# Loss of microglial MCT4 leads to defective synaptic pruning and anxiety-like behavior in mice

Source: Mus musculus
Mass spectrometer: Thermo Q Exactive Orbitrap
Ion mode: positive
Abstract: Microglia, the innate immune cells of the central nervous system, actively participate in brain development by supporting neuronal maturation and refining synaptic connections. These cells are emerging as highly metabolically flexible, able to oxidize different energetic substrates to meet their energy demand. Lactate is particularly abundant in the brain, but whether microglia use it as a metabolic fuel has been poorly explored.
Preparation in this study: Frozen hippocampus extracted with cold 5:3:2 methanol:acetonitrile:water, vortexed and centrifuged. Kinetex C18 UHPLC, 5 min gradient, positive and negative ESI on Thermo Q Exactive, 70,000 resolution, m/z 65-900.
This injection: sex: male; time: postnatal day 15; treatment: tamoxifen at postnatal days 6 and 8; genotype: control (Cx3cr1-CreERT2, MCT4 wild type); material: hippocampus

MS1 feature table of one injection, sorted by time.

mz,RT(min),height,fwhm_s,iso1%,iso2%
130.982,0.95,3.8e4,3,-,-
180.012,0.95,5.7e4,8,-,-
137.051,0.95,4.3e4,2,-,-
136.931,0.95,4.0e4,3,-,-
70.065,0.95,3.9e4,8,-,-
193.989,0.95,3.2e4,2,-,-
154.984,0.96,1.1e5,14,-,-
400.044,0.96,9.3e4,8,-,-
189.018,0.96,8.2e4,7,-,-
216.019,0.96,4.7e4,2,-,-
73.029,0.96,4.5e4,6,-,-
200.526,0.96,4.6e5,8,-,-
284.099,0.96,2.5e5,3,-,-
287.087,0.96,5.3e4,6,-,-
384.071,0.96,3.6e4,3,-,-
68.993,0.97,2.6e5,16,-,-
307.044,0.97,2.4e5,8,-,-
153.998,0.97,1.9e5,25,-,-
369.013,0.97,1.3e5,3,-,-
137.041,0.97,5.9e4,3,-,-
410.040,0.97,5.5e4,3,-,-
191.520,0.97,5.5e4,4,-,-
353.040,0.97,5.0e4,2,-,-
154.999,0.97,4.2e4,7,-,-
313.052,0.97,4.2e4,3,-,-
161.970,0.97,3.5e4,11,-,-
192.540,0.97,4.3e5,6,15,-
176.038,0.97,3.1e5,7,-,-
241.155,0.97,2.3e5,9,-,-
344.059,0.97,2.1e5,5,-,-
120.981,0.97,1.6e5,18,-,-
108.958,0.97,1.4e5,21,-,-
174.535,0.97,1.3e5,2,-,-
273.018,0.97,9.4e4,3,-,-
116.972,0.97,8.3e4,26,-,-
99.055,0.97,8.2e4,56,-,-
133.050,0.97,7.0e4,4,-,-
157.021,0.97,6.1e4,5,-,-
204.980,0.97,6.0e4,5,-,-
158.973,0.97,5.9e4,17,-,-
314.146,0.97,5.4e4,3,-,-
120.966,0.97,5.0e4,1,-,-
189.007,0.97,4.9e4,4,-,-
237.955,0.97,4.6e4,3,-,-
163.027,0.97,4.4e4,2,-,-
181.123,0.97,4.1e4,2,-,-
227.128,0.97,3.6e4,3,-,-
121.101,0.97,3.4e4,4,-,-
110.016,0.98,1.7e5,1,-,-
119.001,0.98,1.2e5,37,-,-
182.977,0.98,8.4e4,16,-,-
238.928,0.98,7.4e4,31,-,-
180.472,0.98,6.0e4,18,-,-
112.520,0.98,5.3e4,16,-,-
85.028,0.98,5.3e4,13,-,-
113.007,0.98,5.2e4,5,-,-
130.492,0.98,4.5e4,2,-,-
129.091,0.98,4.2e4,5,-,-
178.495,0.98,4.1e4,3,-,-
100.039,0.98,3.9e4,3,-,-
448.979,0.98,3.9e4,4,-,-
147.990,0.98,3.6e4,4,-,-
72.045,0.98,3.3e4,3,-,-
322.077,0.99,5.4e5,6,14,-
304.066,0.99,3.5e4,4,-,-
201.029,0.99,1.3e5,6,-,-
209.015,0.99,1.3e5,5,-,-
73.065,1.00,1.4e5,53,-,-
428.028,1.00,4.5e4,5,-,-
85.076,1.01,1.0e5,25,-,-
90.507,1.01,9.8e4,19,-,-
149.019,1.01,6.0e4,4,-,-
229.155,1.01,5.7e4,7,-,-
222.023,1.01,5.4e4,5,-,-
176.066,1.01,5.2e4,3,-,-
151.938,1.01,4.2e4,9,-,-
159.962,1.01,3.8e4,9,-,-
164.067,1.01,3.5e4,7,-,-
123.117,1.01,3.2e4,4,-,-
182.978,1.01,7.8e4,7,-,-
128.019,1.01,5.3e4,4,-,-
232.027,1.01,4.9e4,5,-,-
197.985,1.01,4.8e4,5,-,-
119.037,1.01,4.0e4,2,-,-
339.860,1.01,3.8e4,5,-,-
133.975,1.02,8.4e4,21,-,-
111.023,1.02,7.7e4,5,-,-
314.091,1.02,6.7e4,2,-,-
151.097,1.02,6.2e4,10,-,-
191.022,1.02,6.0e4,8,-,-
157.086,1.02,5.1e4,21,-,-
172.153,1.02,4.8e4,7,-,-
169.123,1.02,4.2e4,6,-,-
106.029,1.02,3.9e4,3,-,-
265.951,1.02,3.7e4,5,-,-
181.015,1.02,3.4e4,2,-,-
100.014,1.02,4.6e4,5,-,-
245.945,1.03,4.1e4,5,-,-
72.009,1.03,3.0e4,2,-,-
175.048,1.04,1.8e5,5,-,-
153.066,1.04,1.7e5,6,-,-
173.079,1.04,1.6e5,7,-,-
162.059,1.04,6.7e4,9,-,-
77.001,1.04,3.5e4,4,-,-
138.055,1.04,3.1e4,1,-,-
77.999,1.04,5.6e5,25,-,-
122.097,1.04,2.9e4,2,-,-
183.985,1.05,8.7e4,5,-,-
82.019,1.05,4.3e4,3,-,-
204.967,1.05,3.5e4,7,-,-
196.154,1.05,3.4e4,3,-,-
110.016,1.05,1.5e5,6,-,-
70.514,1.05,6.3e4,43,-,-
130.492,1.05,4.0e4,3,-,-
106.992,1.05,3.9e4,5,-,-
285.893,1.05,3.8e4,3,-,-
117.970,1.05,2.7e4,5,-,-
103.037,1.06,8.8e4,4,-,-
127.050,1.06,4.1e4,5,-,-
139.112,1.06,3.5e4,2,-,-
197.993,1.06,3.4e4,2,-,-
220.019,1.06,3.3e4,3,-,-
234.539,1.06,3.2e4,3,-,-
309.094,1.06,3.0e4,3,-,-
172.019,1.06,7.5e4,38,-,-
173.117,1.06,4.2e4,3,-,-
100.513,1.06,3.9e4,6,-,-
218.139,1.07,5.9e4,6,-,-
225.131,1.07,4.1e4,1,-,-
189.980,1.07,3.6e4,2,-,-
183.138,1.07,3.3e4,3,-,-
262.165,1.08,7.8e4,4,-,-
339.860,1.08,4.2e4,11,-,-
217.106,1.08,3.2e4,4,-,-
165.983,1.08,4.2e4,9,-,-
120.966,1.09,4.8e4,5,-,-
189.477,1.09,3.5e4,3,-,-
213.185,1.09,3.8e4,6,-,-
93.016,1.09,3.7e4,2,-,-
137.096,1.09,3.6e4,5,-,-
135.970,1.09,3.4e4,5,-,-
234.170,1.09,3.0e4,2,-,-
223.523,1.10,3.5e4,2,-,-
181.122,1.10,3.4e4,3,-,-
90.523,1.10,9.8e4,8,-,-
182.977,1.10,9.6e4,7,-,-
255.029,1.10,4.9e4,4,-,-
391.284,1.10,4.7e4,21,-,-
182.962,1.10,3.8e4,8,-,-
111.055,1.10,3.7e4,3,-,-
143.107,1.10,3.5e4,3,-,-
178.495,1.11,4.2e4,7,-,-
172.952,1.11,4.0e4,4,-,-
157.029,1.11,3.6e4,3,-,-
327.080,1.12,1.7e5,2,-,-
108.518,1.12,6.0e4,21,-,-
77.001,1.12,5.7e4,9,-,-
85.028,1.12,4.0e4,3,-,-
199.133,1.12,3.2e4,6,-,-
166.991,1.12,2.6e4,4,-,-
83.517,1.13,9.1e4,23,-,-
144.066,1.13,4.0e4,8,-,-
162.112,1.13,3.8e4,2,-,-
147.990,1.13,3.8e4,6,-,-
106.992,1.13,3.0e4,2,-,-
144.024,1.13,2.9e4,2,-,-
113.000,1.13,2.9e4,3,-,-
160.076,1.13,8.3e4,1,-,-
181.993,1.13,7.9e4,30,-,-
122.097,1.13,5.4e4,6,-,-
132.066,1.14,3.9e4,3,-,-
101.984,1.15,6.9e4,27,-,-
128.019,1.15,4.5e4,3,-,-
143.981,1.15,3.7e4,9,-,-
305.001,1.15,3.5e4,2,-,-
169.122,1.15,3.5e4,3,-,-
125.964,1.15,3.1e4,4,-,-
77.999,1.15,5.7e5,6,-,-
167.090,1.15,3.3e5,11,-,-
153.139,1.15,2.6e5,5,-,-
110.016,1.15,2.1e5,7,-,-
154.984,1.15,1.7e5,10,-,-
116.962,1.15,1.6e5,53,-,-
127.050,1.15,1.2e5,5,-,-
110.025,1.15,1.2e5,10,-,-
95.044,1.15,1.2e5,9,-,-
261.917,1.15,1.0e5,13,-,-
182.978,1.15,9.6e4,8,-,-
188.458,1.15,8.1e4,9,-,-
103.054,1.15,8.0e4,10,-,-
113.969,1.15,4.8e4,3,-,-
132.048,1.15,4.6e4,36,-,-
111.537,1.15,4.6e4,4,-,-
100.014,1.15,4.4e4,5,-,-
119.025,1.15,4.2e4,14,-,-
187.126,1.15,4.1e4,46,-,-
140.951,1.15,3.7e4,3,-,-
101.509,1.15,3.0e4,3,-,-
367.150,1.16,4.1e5,3,19,-
150.128,1.16,6.7e4,8,-,-
